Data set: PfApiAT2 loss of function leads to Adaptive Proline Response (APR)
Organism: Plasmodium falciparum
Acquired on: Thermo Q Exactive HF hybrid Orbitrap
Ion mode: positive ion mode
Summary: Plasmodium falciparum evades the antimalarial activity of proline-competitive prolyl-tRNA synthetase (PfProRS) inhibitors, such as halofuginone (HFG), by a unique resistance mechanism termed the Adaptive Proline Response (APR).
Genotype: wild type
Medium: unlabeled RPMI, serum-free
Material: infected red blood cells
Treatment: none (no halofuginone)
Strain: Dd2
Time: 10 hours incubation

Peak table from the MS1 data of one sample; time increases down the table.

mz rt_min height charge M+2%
227.064 8.19 2.8e5 - -
205.082 8.20 1.3e6 1 -
134.045 8.20 7.7e5 - -
290.134 8.20 2.3e5 - -
316.150 8.20 4.4e5 - -
186.230 8.21 4.0e5 - -
222.988 8.21 2.3e5 - -
288.289 8.21 2.7e5 1 -
187.071 8.21 2.2e5 - -
83.060 8.22 4.1e5 - -
88.039 8.23 2.3e5 - -
76.076 8.23 2.3e5 - -
146.165 8.24 6.9e5 - -
123.081 8.24 5.1e5 - -
335.313 8.24 1.7e6 - -
118.086 8.24 8.8e5 1 -
83.060 8.24 5.1e5 - -
186.230 8.24 4.4e5 - -
127.050 8.24 4.4e5 - -
186.213 8.24 4.1e5 - -
214.081 8.24 3.3e5 - -
160.034 8.24 2.2e5 - -
159.969 8.25 2.2e5 - -
141.958 8.25 5.3e5 - -
182.985 8.25 4.9e5 - -
70.065 8.26 1.8e6 1 -
249.107 8.26 1.3e6 1 -
271.090 8.26 3.3e5 - -
230.140 8.26 2.5e5 - -
123.081 8.27 5.0e5 - -
124.082 8.27 2.8e5 - -
269.148 8.27 2.1e5 - -
104.107 8.28 2.2e6 - -
186.213 8.28 4.7e5 - -
83.060 8.28 4.3e5 - -
385.128 8.28 4.0e5 - -
121.966 8.28 2.3e5 - -
187.218 8.28 2.6e5 - -
114.092 8.29 3.7e5 - -
216.095 8.29 2.2e5 - -
247.149 8.29 6.2e5 - -
75.100 8.30 5.5e5 - -
123.081 8.30 4.8e5 - -
214.079 8.30 3.6e5 - -
214.100 8.30 3.5e5 - -
249.173 8.30 1.6e6 1 -
146.980 8.30 8.8e5 - -
143.959 8.30 4.0e5 - -
215.089 8.30 2.9e5 - -
165.113 8.31 6.9e5 - -
160.023 8.31 3.4e5 - -
207.143 8.31 2.2e5 - -
336.316 8.31 2.3e5 - -
90.977 8.32 5.3e5 - -
226.951 8.32 2.7e5 - -
206.140 8.32 1.9e6 - -
164.930 8.32 3.6e5 - -
188.105 8.33 3.4e5 - -
231.071 8.33 2.4e5 - -
234.108 8.33 2.1e5 - -
209.089 8.33 1.3e6 1 -
186.112 8.33 1.1e6 - -
124.092 8.33 2.9e5 - -
225.063 8.33 2.6e5 - -
118.123 8.33 7.3e5 - -
122.097 8.33 6.2e5 - -
125.084 8.33 5.3e5 - -
186.213 8.33 4.4e5 - -
124.082 8.33 3.8e5 - -
148.087 8.33 2.3e5 - -
70.065 8.34 9.7e5 - -
249.166 8.34 6.8e5 - -
123.081 8.35 4.5e5 - -
148.097 8.35 2.3e5 - -
230.096 8.37 2.2e5 - -
214.099 8.37 2.6e5 - -
216.096 8.37 2.6e5 - -
89.060 8.37 2.2e5 - -
72.081 8.38 2.2e5 - -
190.107 8.38 8.3e5 - -
186.213 8.38 4.2e5 - -
130.123 8.38 2.8e5 - -
306.129 8.39 3.0e5 - -
77.038 8.39 2.7e5 - -
293.206 8.41 4.1e5 - -
244.186 8.41 3.1e5 - -
126.128 8.41 2.8e5 - -
103.590 8.41 2.4e5 - -
324.058 8.41 2.3e5 - -
103.798 8.42 2.5e5 - -
136.021 8.42 2.2e5 - -
207.207 8.43 1.3e6 - -
104.417 8.44 2.4e5 - -
106.113 8.45 1.4e6 - -
245.180 8.45 9.6e5 - -
217.118 8.45 2.0e6 1 -
302.134 8.45 9.3e5 - -
324.058 8.45 3.3e5 - -
136.048 8.46 1.0e6 - -
114.066 8.46 2.9e5 - -
90.055 8.47 6.5e5 - -
218.138 8.47 1.9e6 1 -
154.058 8.47 1.2e6 - -
133.074 8.47 5.1e5 - -
152.022 8.47 2.5e5 - -
318.165 8.47 2.4e5 - -
186.212 8.48 4.2e5 - -
172.031 8.48 2.3e5 - -
121.966 8.48 2.1e5 - -
104.105 8.48 2.2e6 - -
343.197 8.48 5.8e5 - -
83.060 8.51 3.9e5 - -
102.128 8.52 1.3e6 1 -
186.213 8.52 4.8e5 - -
186.229 8.52 4.0e5 - -
253.121 8.52 7.0e5 1 -
156.029 8.53 2.6e5 - -
173.056 8.53 4.7e5 - -
186.213 8.54 4.9e5 - -
213.048 8.54 4.7e5 - -
215.089 8.54 2.9e5 - -
118.086 8.54 9.9e5 - -
170.092 8.54 2.7e5 - -
187.218 8.54 2.3e5 - -
121.966 8.55 2.7e5 - -
105.111 8.56 1.5e6 - -
198.053 8.57 7.1e5 - -
464.299 8.57 3.4e5 3 -
182.079 8.57 2.9e5 - -
187.218 8.57 2.4e5 - -
219.145 8.58 6.8e5 1 -
123.081 8.58 6.4e5 - -
146.980 8.58 8.1e5 - -
146.165 8.59 8.3e5 - -
216.063 8.59 3.5e5 - -
144.982 8.61 1.8e6 - -
203.102 8.61 4.8e5 - -
83.060 8.61 4.5e5 - -
163.123 8.61 3.9e5 - -
184.986 8.62 2.0e6 - -
163.133 8.62 1.8e6 - -
186.981 8.62 7.7e5 1 -
248.087 8.62 5.4e5 - -
139.988 8.62 5.3e5 1 -
186.213 8.62 5.1e5 - -
167.013 8.62 3.3e5 - -
226.012 8.62 3.0e5 - -
187.218 8.62 2.4e5 - -
173.092 8.62 8.8e5 1 -
123.081 8.64 6.8e5 - -
184.073 8.65 2.4e5 - -
140.996 8.65 5.3e5 - -
142.991 8.65 2.8e5 - -
185.115 8.65 2.3e5 - -
118.086 8.66 1.3e6 - -
143.959 8.66 8.8e5 - -
110.009 8.66 7.4e5 - -
139.988 8.66 5.2e5 - -
161.969 8.66 5.1e5 - -
140.961 8.66 3.6e5 - -
255.101 8.66 3.0e5 - -
276.155 8.66 2.5e5 - -
141.983 8.66 2.2e5 - -
152.035 8.66 2.1e5 - -
271.166 8.66 2.3e5 1 -
187.218 8.66 2.2e5 - -
145.954 8.67 3.7e5 - -
440.640 8.68 2.2e5 - -
146.030 8.70 6.6e5 - -
262.128 8.70 2.1e6 1 -
186.213 8.70 5.0e5 - -
440.138 8.71 4.1e5 1 -
478.974 8.71 3.7e5 - -
187.218 8.71 2.8e5 - -
186.230 8.71 5.4e5 - -
186.233 8.71 2.2e5 - -
479.309 8.72 2.7e5 - -
94.045 8.73 1.2e6 - -
268.960 8.73 5.9e5 - -
179.990 8.73 5.1e5 - -
223.989 8.73 1.5e6 1 28
118.065 8.73 8.2e5 - -
123.081 8.73 6.9e5 1 -
202.144 8.73 3.4e5 - -
161.980 8.73 2.4e5 - -
203.007 8.74 6.7e5 - -
291.976 8.74 3.9e5 1 -
83.536 8.74 2.1e5 - -
192.062 8.74 1.8e6 1 13
94.045 8.74 1.6e6 - -
82.537 8.74 1.6e6 - -
123.041 8.74 5.6e5 - -
218.983 8.74 3.1e5 - -
239.016 8.74 2.8e5 - -
91.542 8.75 2.5e5 - -
95.044 8.75 2.2e5 - -
83.037 8.75 2.8e5 - -
146.030 8.76 1.4e6 1 17
82.014 8.76 9.6e5 - -
100.024 8.76 4.6e5 1 -
147.076 8.76 4.2e5 - -
293.971 8.76 2.1e5 - -
82.537 8.76 1.2e6 - -
102.128 8.77 1.2e6 - -
83.060 8.78 4.3e5 - -
176.128 8.79 1.8e6 1 -
187.218 8.80 2.5e5 - -
186.213 8.80 5.2e5 - -
196.181 8.80 4.9e5 1 -
181.988 8.80 3.3e5 - -
124.087 8.80 2.0e6 - -
288.289 8.80 3.1e5 - -
205.120 8.81 2.4e5 - -
118.086 8.82 1.1e6 1 -
145.049 8.82 3.7e5 - -
83.060 8.82 4.0e5 - -
85.028 8.82 2.4e5 - -
530.282 8.83 1.6e6 1 6
256.639 8.83 6.2e5 2 -
226.105 8.83 2.6e5 - -
205.120 8.83 2.5e5 - -
384.187 8.83 2.2e5 - -
163.133 8.84 1.6e6 - -
140.961 8.84 3.4e5 - -
493.650 8.84 3.9e5 - -
230.140 8.84 2.6e5 1 -
186.214 8.84 5.2e5 - -
187.218 8.84 2.8e5 1 -
493.984 8.87 3.0e5 - -
143.997 8.88 1.5e6 - -
110.009 8.88 1.3e6 - -
368.228 8.89 3.3e5 - -
75.100 8.90 6.4e5 - -
144.982 8.91 1.3e6 - -
102.034 8.91 2.4e5 - -
124.087 8.91 1.5e6 - -
186.213 8.91 4.7e5 1 -
168.016 8.91 3.2e5 - -
257.977 8.91 2.3e5 - -
83.060 8.92 4.3e5 - -
218.984 8.92 2.5e5 - -
187.218 8.92 2.4e5 - -
99.531 8.92 2.2e5 - -
353.219 8.92 5.9e5 - -
195.968 8.92 2.7e5 - -
214.917 8.92 6.1e5 - -
232.928 8.92 5.3e5 - -
177.957 8.92 3.1e5 - -
75.100 8.93 6.8e5 - -
111.039 8.93 3.1e5 - -
187.218 8.93 2.4e5 - -
126.990 8.94 3.8e5 - -
244.129 8.94 3.4e5 - -
440.250 8.94 1.4e6 1 5
122.547 8.94 3.7e5 - -
102.034 8.94 2.9e5 - -
152.947 8.95 5.5e5 - -
170.957 8.96 2.1e5 - -
208.039 8.96 6.6e5 - -
129.979 8.96 3.1e5 - -
193.973 8.96 2.9e5 - -
124.087 8.97 1.6e6 - -
273.954 8.97 3.8e5 - -
220.934 8.97 2.1e5 - -
185.023 8.97 6.2e5 - -
123.081 8.97 4.1e5 - -
186.213 9.00 4.6e5 - -
508.325 9.00 3.9e5 3 -
144.982 9.00 1.4e6 - -
213.123 9.00 4.9e5 1 -
248.149 9.00 4.0e5 1 -
255.944 9.00 3.7e5 - -
89.060 9.00 2.2e5 - -
189.131 9.02 6.6e5 1 -
131.118 9.02 1.5e6 - -
186.229 9.02 5.0e5 - -
185.115 9.03 2.4e5 - -
268.201 9.04 2.5e5 - -
138.055 9.04 2.1e6 1 -
140.068 9.05 7.9e5 - -
189.135 9.05 3.7e5 - -
163.133 9.06 1.7e6 - -
75.100 9.06 6.1e5 - -
186.213 9.07 5.4e5 - -
485.198 9.07 3.2e5 - -
187.218 9.08 2.7e5 - -
143.997 9.10 1.7e6 - -
555.352 9.10 3.0e5 2 -
139.097 9.10 2.3e5 - -
72.081 9.11 2.1e5 - -
84.960 9.11 2.4e6 - -
124.087 9.11 1.2e6 - -
344.090 9.12 2.3e5 - -
523.335 9.13 3.3e5 - -
126.990 9.13 2.4e5 - -
156.042 9.13 2.3e6 - -
257.147 9.13 1.8e6 1 -
186.213 9.13 4.9e5 - -
303.300 9.13 4.0e5 1 -
336.316 9.13 2.2e5 - -
119.084 9.14 1.0e6 1 -
235.165 9.14 6.1e5 - -
523.001 9.14 3.5e5 - -
309.137 9.14 2.3e5 - -
215.089 9.15 2.9e5 - -
187.218 9.15 2.4e5 - -
158.040 9.16 2.5e5 - -
123.081 9.17 3.3e5 - -
186.213 9.18 5.0e5 - -
187.218 9.18 2.5e5 - -
84.960 9.18 1.8e6 - -
144.982 9.18 1.3e6 - -
143.997 9.18 1.3e6 - -
141.958 9.18 8.0e5 - -
182.985 9.18 7.6e5 - -
104.107 9.19 2.2e6 - -
265.177 9.19 1.1e6 - -
186.230 9.19 5.7e5 - -
206.140 9.19 2.7e5 - -
255.145 9.19 2.3e5 - -
118.066 9.21 8.1e5 - -
124.087 9.21 1.2e6 - -
216.095 9.21 2.1e5 - -
104.107 9.22 2.0e6 - -
142.026 9.23 4.8e5 - -
187.218 9.23 2.1e5 - -
375.223 9.25 8.0e5 1 -
186.113 9.25 3.8e5 1 -
159.969 9.26 2.9e5 - -
146.165 9.27 1.4e6 - -
104.107 9.28 1.6e6 - -
143.997 9.28 9.5e5 - -
186.213 9.28 4.8e5 - -
187.218 9.28 2.6e5 - -
124.087 9.29 9.9e5 - -
537.676 9.29 3.3e5 - -
577.366 9.29 2.9e5 - -
216.096 9.29 2.3e5 - -
104.107 9.29 1.6e6 - -
84.960 9.29 1.2e6 - -
538.010 9.30 2.4e5 - -
335.063 9.30 2.1e5 - -
124.087 9.32 1.1e6 - -
214.079 9.32 3.7e5 - -
187.218 9.32 2.2e5 - -
118.065 9.33 7.8e5 - -
215.088 9.33 2.4e5 - -
197.101 9.33 1.3e6 1 -
176.116 9.33 1.2e6 1 -
213.075 9.33 2.2e5 - -
349.230 9.33 1.1e6 - -
292.197 9.33 9.9e5 - -
75.100 9.33 5.7e5 - -
130.097 9.33 4.7e5 - -
131.129 9.34 3.8e5 - -
116.071 9.34 6.5e5 - -
187.218 9.35 3.2e5 - -
276.101 9.35 2.5e5 - -
158.154 9.35 3.7e5 - -
163.133 9.36 1.7e6 - -
186.213 9.36 4.7e5 - -
318.213 9.37 1.3e6 1 -
214.098 9.38 2.8e5 - -
132.102 9.39 1.8e6 - -
200.128 9.39 5.5e5 - -
186.213 9.39 5.0e5 - -
147.076 9.39 4.7e5 - -
123.056 9.40 1.6e6 - -
664.115 9.40 1.6e6 - -
332.561 9.40 6.0e5 2 -
187.218 9.40 2.6e5 - -
203.219 9.40 2.5e5 - -
163.133 9.40 1.6e6 - -
203.150 9.40 1.2e6 1 -
166.084 9.40 8.1e5 1 -
133.097 9.40 6.4e5 - -
182.058 9.40 2.2e5 - -
72.081 9.41 3.0e5 - -
145.099 9.41 2.4e5 - -
665.119 9.41 3.8e5 - -
309.178 9.41 2.3e5 - -
552.352 9.42 3.1e5 - -
102.128 9.43 1.1e6 - -
187.218 9.43 2.2e5 - -
552.686 9.44 2.4e5 3 -
115.087 9.45 1.3e6 - -
599.379 9.45 2.8e5 2 -
123.056 9.45 1.7e6 - -
89.107 9.45 1.2e6 - -
186.213 9.46 4.6e5 - -
155.079 9.46 2.6e5 - -
70.065 9.46 4.6e5 - -
214.081 9.47 3.4e5 - -
146.165 9.48 1.5e6 - -
187.218 9.48 2.5e5 - -
123.056 9.48 1.7e6 - -
103.123 9.48 7.0e5 - -
86.096 9.49 1.5e6 - -
147.112 9.49 6.3e5 - -
83.060 9.49 4.1e5 - -
